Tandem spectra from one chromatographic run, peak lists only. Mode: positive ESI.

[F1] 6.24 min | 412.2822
(107.0901 8)
(109.1062 8)
(133.1058 12)
(135.1227 14)
(147.1223 14)
(149.1365 11)
(159.1222 9)
(161.1378 10)
(163.1527 8)
(175.1534 10)
(201.1679 9)
(215.1835 11)
(221.1585 10)
(247.1728 12)
(261.1898 9)
(275.2034 8)
(357.2821 100)
(358.2856 28)

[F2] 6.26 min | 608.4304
(135.1216 4)
(195.1408 4)
(215.1850 5)
(261.1879 4)
(339.2697 4)
(357.2816 100)
(358.2850 31)
(359.2903 4)
(413.2367 5)
(431.2481 18)
(432.2544 5)
(447.2443 14)
(448.2462 4)
(449.2585 44)
(450.2635 13)
(465.2550 4)
(467.2706 25)
(468.2738 6)

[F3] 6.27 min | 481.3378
(149.0990 4)
(184.0778 13)
(189.1318 1)
(191.1102 3)
(306.2833 10)
(307.2885 3)
(313.2176 5)
(314.2195 1)
(341.2137 1)
(357.2817 1)
(397.2726 8)
(398.2781 2)
(432.2525 2)
(437.2658 4)
(450.2668 2)
(463.3263 1)
(468.2649 2)
(481.3308 100)

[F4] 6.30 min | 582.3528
(146.0650 100)
(147.0684 10)
(147.1222 2)
(159.1221 2)
(174.0593 67)
(175.0622 7)
(192.0700 93)
(193.0727 12)
(199.1515 2)
(227.1460 2)
(227.1848 2)
(245.1562 5)
(247.1716 3)
(273.1869 2)
(337.2552 3)
(355.2659 71)
(356.2696 20)
(357.2740 3)

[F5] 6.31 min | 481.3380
(125.0045 11)
(135.1230 7)
(147.1215 9)
(149.1009 29)
(158.1011 7)
(184.0777 100)
(185.0855 10)
(191.1077 11)
(271.1883 9)
(299.2604 8)
(306.2824 28)
(341.2104 11)
(397.2755 59)
(398.2776 13)
(414.2379 7)
(437.2641 15)
(463.3160 7)
(479.2817 9)

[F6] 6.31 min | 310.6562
(95.0906 9)
(105.0746 9)
(107.0909 9)
(123.0499 25)
(147.1211 8)
(159.1217 11)
(186.0277 8)
(202.0208 15)
(204.0367 13)
(213.1676 10)
(220.0312 28)
(222.0473 20)
(230.0168 15)
(238.0428 37)
(240.0578 31)
(248.0261 46)
(266.0372 100)
(284.0474 14)

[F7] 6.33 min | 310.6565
(119.0903 11)
(123.0489 23)
(133.1055 6)
(145.1069 10)
(159.1220 9)
(186.0271 10)
(202.0216 15)
(204.0377 7)
(220.0329 23)
(222.0478 19)
(230.0166 18)
(238.0429 38)
(239.0454 7)
(240.0584 22)
(248.0272 46)
(266.0370 100)
(267.0416 11)
(284.0476 18)

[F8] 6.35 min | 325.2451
(95.0895 12)
(107.0924 11)
(109.1077 13)
(121.1065 16)
(135.1208 9)
(139.1159 8)
(153.0958 38)
(153.1335 11)
(155.1118 14)
(195.1411 26)
(196.1458 12)
(209.1566 12)
(223.1735 19)
(251.2394 12)
(279.2347 100)
(280.2406 17)
(307.2314 58)
(308.2315 8)

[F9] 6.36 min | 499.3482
(104.1109 4)
(107.0938 3)
(124.0448 5)
(131.0760 3)
(147.1201 3)
(149.1022 3)
(151.1162 3)
(184.0772 4)
(275.2083 3)
(333.2433 8)
(461.2939 18)
(461.7937 12)
(462.2964 3)
(479.3152 4)
(481.3315 3)
(496.2963 5)
(497.3184 100)
(497.8060 25)

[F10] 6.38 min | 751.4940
(131.0749 21)
(132.0782 8)
(679.4609 100)
(680.4667 31)
(681.4684 8)

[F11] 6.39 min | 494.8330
(104.1116 16)
(123.0495 11)
(131.0756 50)
(135.1225 11)
(149.1019 20)
(184.0766 61)
(189.1318 11)
(201.0997 15)
(259.1439 12)
(261.1376 10)
(313.1855 15)
(333.2445 28)
(355.2193 13)
(441.3340 12)
(461.2935 100)
(461.7928 41)
(479.3093 16)
(493.2973 24)

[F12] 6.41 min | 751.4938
(131.0751 20)
(679.4613 100)
(680.4656 34)
(681.4624 8)

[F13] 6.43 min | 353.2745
(81.0750 1)
(96.0955 1)
(121.0335 1)
(123.0509 1)
(135.1221 1)
(145.1063 1)
(147.1189 1)
(179.0375 17)
(180.0410 1)
(197.0487 2)
(225.0421 1)
(337.2009 1)
(351.2568 1)
(353.2694 100)

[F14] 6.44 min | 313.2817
(81.0754 56)
(83.0900 47)
(93.0751 48)
(95.0907 100)
(97.1067 58)
(107.0909 55)
(109.1065 73)
(119.0897 47)
(121.1060 51)
(123.1219 33)
(133.1060 41)
(135.1219 43)
(147.1209 59)
(149.1368 56)
(161.1361 31)
(163.1526 33)
(175.1515 35)
(263.2416 30)

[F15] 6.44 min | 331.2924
(81.0752 67)
(83.0915 54)
(93.0754 38)
(95.0909 100)
(97.1069 53)
(107.0906 49)
(109.1062 94)
(119.0906 31)
(121.1065 64)
(123.1218 42)
(133.1060 50)
(135.1217 63)
(147.1217 54)
(149.1369 55)
(161.1379 46)
(163.1529 41)
(245.2309 48)
(263.2404 49)

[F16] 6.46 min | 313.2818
(81.0759 50)
(83.0920 51)
(91.0603 23)
(93.0755 47)
(95.0907 100)
(97.0702 23)
(97.1077 35)
(105.0748 39)
(107.0908 47)
(109.1066 62)
(119.0903 25)
(121.1061 56)
(133.1080 35)
(135.1201 55)
(137.1380 23)
(147.1207 35)
(149.1362 29)
(161.1374 24)

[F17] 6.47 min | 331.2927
(81.0763 65)
(83.0918 57)
(93.0755 39)
(95.0912 100)
(97.1065 52)
(107.0906 39)
(109.1058 85)
(119.0906 28)
(121.1061 66)
(123.1217 36)
(133.1065 52)
(135.1214 64)
(147.1217 54)
(149.1366 52)
(161.1373 42)
(163.1535 42)
(245.2315 43)
(263.2412 49)

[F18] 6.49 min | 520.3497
(86.1022 5)
(104.1123 23)
(105.1148 1)
(125.0045 7)
(184.0777 100)
(185.0810 6)
(258.1138 3)
(337.2764 3)
(502.3317 3)
(503.3340 1)
(520.3428 18)

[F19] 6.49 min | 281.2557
(86.1011 19)
(93.0733 15)
(95.0906 38)
(104.1124 46)
(112.9963 20)
(125.0049 19)
(131.0074 16)
(133.1075 17)
(136.9347 20)
(149.0258 46)
(154.9458 32)
(162.9503 20)
(172.9586 17)
(180.9616 27)
(184.0778 100)
(198.9733 25)
(216.9826 19)
(228.9853 26)

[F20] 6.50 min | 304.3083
(81.0758 5)
(91.0601 86)
(92.0626 5)
(109.1070 4)
(133.1067 5)
(135.1192 3)
(159.1217 4)
(212.2418 100)
(213.2449 11)
(284.3021 4)
(304.3039 69)

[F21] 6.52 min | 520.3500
(86.1025 6)
(104.1122 24)
(105.1151 1)
(125.0047 6)
(184.0778 100)
(185.0815 6)
(258.1151 3)
(337.2782 3)
(502.3294 3)
(517.3708 1)

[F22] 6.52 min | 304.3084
(67.0614 5)
(91.0599 100)
(92.0616 11)
(95.0864 5)
(149.0175 6)
(212.2417 69)
(213.2445 18)
(229.0842 6)
(254.2894 13)
(284.2959 8)

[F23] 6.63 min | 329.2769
(79.0605 20)
(81.0762 56)
(93.0760 44)
(95.0909 100)
(107.0905 42)
(109.1067 72)
(121.1065 76)
(123.1219 34)
(133.1071 36)
(135.1217 43)
(137.1368 20)
(139.1158 41)
(145.1059 20)
(147.1215 38)
(149.1377 34)
(161.1368 32)
(261.2259 65)
(279.2358 94)

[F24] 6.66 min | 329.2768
(79.0597 26)
(81.0765 81)
(93.0744 37)
(95.0909 100)
(97.0715 21)
(107.0905 44)
(109.1063 89)
(121.1067 84)
(123.1218 45)
(131.0906 24)
(133.1065 48)
(135.1229 62)
(139.1169 37)
(145.1057 23)
(147.1211 30)
(161.1380 34)
(261.2239 61)
(279.2371 89)

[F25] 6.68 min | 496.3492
(86.1022 5)
(104.1123 23)
(105.1161 2)
(125.0045 7)
(166.0659 1)
(184.0778 100)
(185.0810 6)
(258.1139 3)
(313.2773 5)
(314.2829 1)
(478.3330 4)
(479.3332 1)
(496.3422 18)

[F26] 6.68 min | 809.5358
(131.0748 2)
(351.2535 1)
(483.3140 1)
(737.5031 4)
(738.5087 1)
(809.5249 100)

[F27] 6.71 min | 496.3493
(86.1024 5)
(104.1122 23)
(105.1159 1)
(125.0046 7)
(184.0777 100)
(185.0810 6)
(258.1138 3)
(313.2770 5)
(314.2801 1)
(478.3318 4)
(479.3335 1)

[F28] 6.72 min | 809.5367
(104.1116 14)
(131.0756 56)
(132.0794 18)
(351.2549 26)
(459.2493 23)
(481.3286 38)
(483.3438 24)
(518.3245 64)
(737.5039 100)
(738.5076 23)
(807.4990 18)

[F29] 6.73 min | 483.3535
(95.0916 1)
(121.1067 1)
(149.1027 2)
(308.2969 1)
(313.2783 1)
(333.2421 1)
(441.3401 1)
(446.2907 1)
(481.3317 11)
(483.3464 100)

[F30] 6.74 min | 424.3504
(81.0763 7)
(85.0349 41)
(93.0747 7)
(95.0910 8)
(119.0897 7)
(121.1074 7)
(133.1064 7)
(135.1240 8)
(149.1006 100)
(174.1084 7)
(175.1157 17)
(189.1324 38)
(203.1478 15)
(257.1923 7)
(335.1919 66)
(336.1926 8)
(353.2028 39)
(424.3449 77)

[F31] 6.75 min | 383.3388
(95.0912 31)
(105.0752 34)
(107.0911 37)
(109.1065 46)
(121.1070 34)
(131.0900 36)
(133.1067 54)
(135.1221 31)
(145.1071 87)
(147.1215 69)
(149.1387 31)
(157.1057 100)
(159.1212 91)
(161.1367 44)
(173.1365 35)
(199.1523 39)
(335.1924 37)
(365.3235 47)

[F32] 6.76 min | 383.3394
(81.0761 33)
(93.0756 24)
(95.0903 31)
(105.0748 37)
(107.0909 38)
(121.1061 41)
(131.0903 37)
(133.1055 55)
(145.1063 100)
(147.1214 73)
(149.1360 27)
(157.1056 93)
(159.1212 90)
(161.1370 40)
(173.1373 31)
(199.1514 25)
(213.1682 32)
(365.3216 50)

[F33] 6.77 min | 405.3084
(107.0905 12)
(109.1067 13)
(133.1063 14)
(145.1063 66)
(147.1212 18)
(149.1375 19)
(159.1225 15)
(161.1372 18)
(199.1527 19)
(201.1669 16)
(213.1673 20)
(215.1833 25)
(309.2604 100)
(310.2643 31)
(337.2559 30)
(355.2659 59)
(356.2693 14)
(369.2816 24)

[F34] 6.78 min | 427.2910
(85.0343 12)
(107.0919 6)
(121.1053 6)
(133.1055 5)
(135.1201 6)
(144.1104 7)
(147.1215 6)
(149.1005 100)
(150.1030 13)
(175.1169 27)
(187.1176 6)
(189.1317 51)
(190.1359 6)
(201.1302 6)
(203.1460 22)
(215.1488 7)
(424.3435 16)
(425.3448 13)

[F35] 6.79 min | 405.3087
(133.1060 13)
(145.1057 46)
(147.1220 18)
(149.1375 19)
(159.1209 14)
(161.1379 12)
(163.1522 10)
(199.1525 20)
(201.1685 17)
(213.1668 16)
(215.1827 23)
(227.1836 16)
(309.2614 100)
(310.2646 21)
(337.2554 29)
(355.2655 49)
(356.2686 13)
(369.2816 25)

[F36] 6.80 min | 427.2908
(85.0342 10)
(107.0906 4)
(109.1046 5)
(121.1063 6)
(133.1079 4)
(135.1198 4)
(149.1006 100)
(149.1395 4)
(150.1041 7)
(161.1020 4)
(175.1162 13)
(189.1314 39)
(203.1470 10)
(215.1847 5)
(337.2094 5)
(355.2155 7)
(424.3471 9)
(425.3439 9)

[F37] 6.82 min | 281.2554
(69.0755 27)
(79.0605 27)
(81.0755 85)
(83.0916 50)
(91.0603 26)
(93.0752 40)
(95.0909 100)
(97.1071 35)
(105.0749 29)
(107.0909 49)
(109.1062 71)
(119.0904 36)
(121.1059 42)
(123.1213 30)
(133.1061 62)
(135.1224 31)
(147.1218 44)
(149.1375 25)

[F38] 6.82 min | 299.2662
(81.0757 73)
(83.0911 47)
(91.0594 22)
(93.0754 33)
(95.0909 100)
(97.1066 37)
(105.0753 27)
(107.0902 47)
(109.1064 64)
(119.0906 32)
(121.1061 46)
(123.1208 22)
(133.1063 50)
(135.1211 45)
(147.1220 36)
(149.1370 30)
(161.1375 30)
(175.1523 23)

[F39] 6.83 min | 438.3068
(109.1051 4)
(140.0748 4)
(142.0311 2)
(147.1205 3)
(149.0999 4)
(155.0143 5)
(161.0157 3)
(174.9966 4)
(176.9886 3)
(266.2874 100)
(267.2903 26)
(284.2984 21)
(285.3009 7)
(335.1729 2)
(355.2160 4)
(364.2627 6)
(420.2921 4)
(438.3023 12)

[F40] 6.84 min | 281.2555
(69.0764 24)
(79.0606 27)
(81.0756 62)
(83.0909 38)
(93.0752 37)
(95.0913 100)
(97.1070 25)
(105.0758 33)
(107.0908 31)
(109.1067 48)
(119.0909 31)
(121.1064 39)
(123.1215 31)
(133.1061 39)
(135.1211 34)
(147.1215 39)
(149.1385 19)
(161.1375 24)

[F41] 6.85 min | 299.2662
(79.0607 20)
(81.0760 54)
(83.0912 33)
(91.0602 20)
(93.0755 37)
(95.0914 100)
(97.1064 27)
(105.0747 28)
(107.0910 35)
(109.1065 56)
(119.0911 34)
(121.1061 54)
(123.1214 19)
(133.1059 41)
(135.1215 39)
(147.1216 38)
(149.1370 26)
(161.1375 26)

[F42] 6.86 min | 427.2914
(85.0311 8)
(93.0755 9)
(135.0862 8)
(147.1202 9)
(149.1009 100)
(150.1045 7)
(151.0801 15)
(157.1069 7)
(189.1312 41)
(191.1097 8)
(203.1469 9)
(213.1353 7)
(337.2060 39)
(338.2124 13)
(355.2187 35)
(356.2208 12)
(425.2789 7)
(425.3420 10)

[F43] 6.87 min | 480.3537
(86.1022 17)
(87.1058 2)
(98.9894 2)
(104.1123 60)
(105.1156 4)
(125.0047 42)
(131.0756 3)
(143.0173 1)
(149.1024 4)
(165.0961 2)
(166.0661 5)
(181.0308 29)
(182.0347 1)
(184.0779 92)
(185.0810 7)
(240.1028 33)
(241.1079 3)
(480.3473 100)

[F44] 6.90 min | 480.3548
(71.0797 1)
(86.1023 21)
(98.9892 3)
(104.1126 63)
(105.1167 4)
(125.0048 53)
(131.0754 3)
(143.0152 2)
(149.1022 2)
(165.0956 1)
(166.0671 7)
(181.0305 31)
(182.0343 2)
(184.0777 100)
(185.0812 7)
(240.1035 30)
(241.1076 4)
(337.2043 1)

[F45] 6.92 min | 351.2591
(95.0910 9)
(109.1065 7)
(121.0304 7)
(123.0478 12)
(178.0544 7)
(179.0380 7)
(230.1288 7)
(335.1744 11)
(337.2055 15)
(349.2385 100)

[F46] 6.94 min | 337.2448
(69.0775 3)
(95.0899 2)
(107.0888 2)
(123.0489 100)
(124.0518 7)
(137.0641 9)
(147.0033 2)
(149.0655 3)
(163.0787 4)
(243.0966 3)
(261.0741 2)
(261.1037 9)
(277.2185 4)
(278.2277 2)
(305.2148 8)
(306.2195 2)
(319.2007 14)

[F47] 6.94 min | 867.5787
(117.0960 16)
(131.0753 100)
(132.0786 33)
(453.3210 17)
(795.5414 41)
(796.5482 27)

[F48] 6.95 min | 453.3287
(81.0773 8)
(85.0350 10)
(95.0906 11)
(107.0899 6)
(115.0417 100)
(119.0929 7)
(123.0484 17)
(135.1210 10)
(137.0647 20)
(145.1041 6)
(147.1211 5)
(149.0181 6)
(165.0938 7)
(198.1322 8)
(201.1654 8)
(361.2720 20)
(450.3612 10)
(451.3580 7)

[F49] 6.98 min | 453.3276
(81.0765 9)
(107.0908 9)
(109.1067 17)
(115.0418 100)
(121.1058 15)
(123.0476 11)
(135.1214 8)
(137.0647 15)
(159.1256 10)
(161.1382 12)
(163.1543 9)
(170.1205 8)
(205.1254 8)
(317.2494 11)
(357.2814 31)
(361.2757 31)
(362.2772 9)
(450.3546 13)

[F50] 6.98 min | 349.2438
(123.0504 22)
(126.0591 5)
(151.0773 9)
(191.1101 5)
(347.2255 8)
(349.2386 100)

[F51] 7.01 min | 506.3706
(60.0888 2)
(86.1018 21)
(98.9882 3)
(104.1121 63)
(105.1133 3)
(109.1056 2)
(125.0041 31)
(166.0674 7)
(181.0305 20)
(184.0387 2)
(184.0775 100)
(185.0821 5)
(240.1023 24)
(337.2085 2)
(339.2907 2)
(503.2943 2)
(503.3366 2)
(504.3333 2)

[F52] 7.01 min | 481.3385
(86.1034 5)
(93.0763 1)
(104.1124 11)
(121.1076 1)
(125.0054 4)
(149.0991 1)
(165.0960 1)
(181.0308 4)
(184.0780 13)
(187.0388 2)
(224.0950 5)
(240.1045 5)
(293.2778 1)
(317.2493 8)
(318.2523 2)
(348.2168 1)
(479.3006 2)
(481.3315 100)

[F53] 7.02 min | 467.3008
(109.1059 13)
(121.1063 13)
(123.0486 19)
(135.1250 13)
(145.1067 12)
(149.1005 36)
(155.0119 17)
(189.1318 16)
(203.0976 17)
(215.0956 12)
(292.3028 100)
(293.3077 34)
(310.3109 17)
(337.2081 16)
(355.2172 14)
(438.2919 17)
(464.3061 16)
(465.3004 53)

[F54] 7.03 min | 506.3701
(86.1020 18)
(87.1046 2)
(98.9907 3)
(104.1124 69)
(105.1160 2)
(125.0048 43)
(131.0752 4)
(166.0675 4)
(181.0296 21)
(184.0778 100)
(185.0812 6)
(240.1022 27)
(339.2929 2)
(503.2797 2)
(503.3099 3)
(503.3583 3)
(504.3376 3)
(506.3633 67)

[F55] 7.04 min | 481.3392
(86.1016 35)
(104.1126 73)
(125.0051 46)
(149.1008 19)
(165.0945 12)
(181.0296 30)
(184.0773 100)
(185.0814 13)
(187.0405 22)
(224.0974 32)
(240.1036 31)
(317.2488 65)
(318.2521 18)
(479.3202 23)

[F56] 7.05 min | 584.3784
(103.0804 9)
(117.0964 11)
(131.0751 80)
(132.0788 9)
(133.0917 5)
(146.0667 4)
(175.1378 6)
(189.1166 5)
(201.1013 8)
(230.1214 11)
(259.1419 12)
(327.1772 5)
(443.2727 6)
(548.3550 100)
(548.8574 61)
(549.3579 26)
(549.8683 9)
(551.3381 5)

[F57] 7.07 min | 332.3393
(91.0600 74)
(109.1050 7)
(119.0908 7)
(240.2730 100)
(241.2753 12)
(332.3352 95)

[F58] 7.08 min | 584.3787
(103.0810 18)
(117.0948 12)
(131.0748 84)
(132.0794 6)
(133.0916 5)
(175.1422 6)
(189.1082 5)
(201.1003 10)
(230.1211 11)
(259.1407 9)
(281.1718 5)
(385.2184 5)
(537.3475 6)
(548.3558 100)
(548.8560 64)
(549.3588 27)
(549.8642 8)
(581.3536 7)

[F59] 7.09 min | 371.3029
(81.0763 37)
(95.0919 52)
(107.0906 51)
(109.1067 46)
(119.0905 58)
(121.1060 58)
(133.1066 85)
(135.1217 79)
(145.1053 46)
(147.1220 91)
(149.1375 71)
(159.1229 54)
(161.1373 100)
(175.1534 55)
(187.1516 37)
(201.1688 40)
(215.1839 61)
(261.1880 39)

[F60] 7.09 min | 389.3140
(95.0915 24)
(105.0748 20)
(107.0910 27)
(109.1066 23)
(121.1065 27)
(133.1062 32)
(135.1216 47)
(147.1216 44)
(149.1373 37)
(159.1214 23)
(161.1372 47)
(163.1535 22)
(201.1678 24)
(215.1836 36)
(229.2001 20)
(261.1882 24)
(371.2970 100)
(372.2998 21)

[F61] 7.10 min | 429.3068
(85.0345 90)
(107.0901 27)
(120.0850 24)
(133.1103 30)
(135.0853 46)
(135.1214 45)
(147.1210 42)
(149.1372 28)
(161.1007 34)
(161.1378 43)
(175.1168 32)
(187.1538 24)
(189.1709 24)
(368.2992 23)
(373.3059 35)
(426.3595 100)
(427.2788 32)
(427.3545 34)

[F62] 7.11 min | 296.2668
(79.0617 10)
(81.0760 10)
(95.0888 10)
(107.0910 7)
(109.0575 7)
(109.1068 8)
(110.0650 30)
(110.1086 5)
(119.0903 14)
(133.1055 7)
(145.1053 9)
(147.1200 13)
(151.1167 9)
(165.1362 6)
(250.2565 18)
(278.2511 100)
(279.2543 18)
(280.2625 6)

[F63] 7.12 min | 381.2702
(93.0787 4)
(95.0915 6)
(113.0053 10)
(135.1236 4)
(147.1225 6)
(254.2074 4)
(255.2146 6)
(337.2071 8)
(353.2018 14)
(365.3280 5)
(381.2656 100)

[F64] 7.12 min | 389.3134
(95.0910 26)
(105.0752 22)
(107.0914 31)
(119.0906 22)
(121.1060 31)
(133.1062 37)
(135.1208 35)
(147.1221 49)
(149.1373 38)
(161.1369 47)
(163.1525 23)
(175.1523 24)
(187.1516 27)
(215.1831 36)
(243.2156 21)
(261.1888 26)
(321.2604 29)
(371.2983 100)

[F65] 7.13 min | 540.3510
(103.0819 29)
(117.0974 67)
(131.0756 56)
(132.1059 23)
(147.0706 20)
(175.1346 40)
(291.2193 23)
(303.1477 22)
(371.2418 18)
(389.2551 21)
(419.2274 27)
(504.3287 100)
(504.8325 99)
(505.3351 26)
(511.3377 57)
(535.3069 17)
(537.3459 23)
(538.3483 18)

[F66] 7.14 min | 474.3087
(103.0807 3)
(131.0743 5)
(160.0594 2)
(165.0939 3)
(174.0962 4)
(181.0866 3)
(194.1125 4)
(201.0978 6)
(203.1157 2)
(230.1204 4)
(259.1413 4)
(389.2538 2)
(403.2318 2)
(429.3014 3)
(438.2909 42)
(438.7943 17)
(439.2920 4)
(474.3020 100)

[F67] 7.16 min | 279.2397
(69.0752 24)
(79.0585 24)
(81.0757 100)
(93.0760 55)
(95.0915 44)
(109.1040 26)
(121.1059 49)
(137.1016 25)
(139.1134 27)
(147.1214 42)
(149.0277 61)
(163.1171 23)
(211.1757 25)
(225.1920 38)

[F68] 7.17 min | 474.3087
(108.0921 5)
(125.1030 6)
(131.0769 14)
(151.0778 7)
(160.0648 6)
(165.0918 11)
(174.0970 7)
(177.1350 6)
(181.0872 13)
(194.1092 9)
(201.1008 25)
(230.1203 26)
(341.2070 6)
(438.2918 100)
(438.7921 53)
(439.2943 20)
(447.2974 5)
(471.2582 6)

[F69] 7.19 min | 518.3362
(103.0442 25)
(117.0967 44)
(175.1393 24)
(184.0784 21)
(317.1617 19)
(331.2098 15)
(375.2033 30)
(433.2405 25)
(447.2927 14)
(482.3162 23)
(482.8201 17)
(489.3193 26)
(489.8313 14)
(491.2900 19)
(515.3233 100)
(515.3690 34)
(516.3189 37)
(516.3795 20)

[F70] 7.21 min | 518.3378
(99.0844 13)
(103.0463 22)
(115.0808 10)
(117.0965 31)
(131.0762 11)
(317.1599 14)
(371.1959 10)
(375.2014 24)
(433.2489 22)
(482.3182 16)
(489.3211 21)
(501.3263 11)
(515.2509 11)
(515.3221 100)
(515.3818 16)
(516.3233 52)
(516.3751 25)

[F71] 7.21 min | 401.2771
(93.0738 4)
(95.0904 5)
(118.0950 3)
(121.1076 5)
(123.1194 4)
(133.1067 5)
(147.1215 8)
(149.1382 5)
(151.0804 100)
(152.0842 9)
(161.1385 4)
(176.0867 3)
(177.0960 10)
(189.0939 5)
(191.1099 44)
(192.1150 4)
(205.1267 15)
(385.3485 3)

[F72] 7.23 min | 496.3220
(81.0766 1)
(98.9901 3)
(107.0918 1)
(117.0626 1)
(117.0964 2)
(151.0798 2)
(155.0142 8)
(161.1024 2)
(184.0794 5)
(331.1733 2)
(389.2112 3)
(449.2621 3)
(467.3113 6)
(467.8052 2)
(493.2746 2)
(493.3069 2)
(494.3059 2)
(496.3146 100)

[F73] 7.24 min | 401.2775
(95.0907 7)
(107.0914 9)
(109.1062 7)
(123.0842 7)
(135.0851 7)
(135.1209 5)
(149.1027 5)
(149.1348 7)
(151.0806 100)
(152.0848 14)
(161.1371 10)
(175.1553 6)
(177.0949 10)
(191.1107 43)
(192.1155 11)
(205.1259 20)
(257.2271 11)
(353.2098 5)

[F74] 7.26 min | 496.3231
(95.0908 19)
(98.9907 25)
(117.0943 16)
(155.0140 100)
(173.0243 22)
(175.1371 18)
(184.0762 23)
(229.0522 15)
(313.2013 16)
(331.1782 20)
(389.2196 28)
(447.2560 29)
(448.2607 14)
(460.8086 17)
(467.3070 27)
(467.8115 14)
(493.3026 20)
(494.3526 23)

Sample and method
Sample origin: Mus musculus
Mass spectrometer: impact
Latitude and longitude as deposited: 32.84 N, 117.26 W
Time: day 17 post-infection
Extract: 50% methanol
Material: feces
Method: LC-MS C18 positive ESI, maXis Impact
Infection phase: post
Health: Chagas disease (infected)
Treatment: Trypanosoma cruzi infection (CL+Luc)
Accession: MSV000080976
